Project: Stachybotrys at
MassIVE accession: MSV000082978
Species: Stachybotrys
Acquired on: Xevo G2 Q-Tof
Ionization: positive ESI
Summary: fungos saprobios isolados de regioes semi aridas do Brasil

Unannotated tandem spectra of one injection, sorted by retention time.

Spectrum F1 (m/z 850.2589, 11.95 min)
# Low (0-10%)
297.0816 300.0640 341.0150 503.1054 519.1420 520.1306
# Mid (10-30%)
167.0530 223.0632 281.0498 285.0096 357.0701 372.0998 373.0949 429.0883 445.1187 446.1191
# High (30-70%)
299.0621 356.0688 359.0283 371.1005 850.2473
# Top (70-100%)
355.0692

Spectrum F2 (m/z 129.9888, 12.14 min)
# Low (0-10%)
62.9821 67.0558 90.9765 100.1098 103.9536 109.9440 112.9928
# Mid (10-30%)
75.0218 85.9958 86.0934
# High (30-70%)
121.9667
# Top (70-100%)
62.9283

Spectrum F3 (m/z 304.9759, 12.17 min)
# Low (0-10%)
85.9979 110.0499 123.1145 132.9857 151.9685 159.0025 161.0134 213.2446 221.0136 237.1467 239.0889 245.1250 261.1786 273.1836 283.1600 303.2272
# Mid (10-30%)
62.9822 91.0568 92.0586 212.2427
# Top (70-100%)
129.9880

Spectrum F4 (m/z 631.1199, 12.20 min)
# Low (0-10%)
312.2192 516.2525 526.3937 610.4056 629.3875 629.4273 629.4788
# Top (70-100%)
631.1135

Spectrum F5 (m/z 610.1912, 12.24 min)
# Low (0-10%)
225.0426 240.0955 286.0101 400.9844 577.1253
# Mid (10-30%)
91.0574 147.0652 149.0446 167.0553 221.0842 266.9988 281.0512 300.0622 357.0679 418.9943
# High (30-70%)
73.0468 239.0949 285.0100 299.0617 356.0703
# Top (70-100%)
355.0701 610.1844

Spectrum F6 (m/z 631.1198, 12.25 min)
# Low (0-10%)
129.9876 404.1215 628.3754 629.3706 629.4772
# Top (70-100%)
631.1129
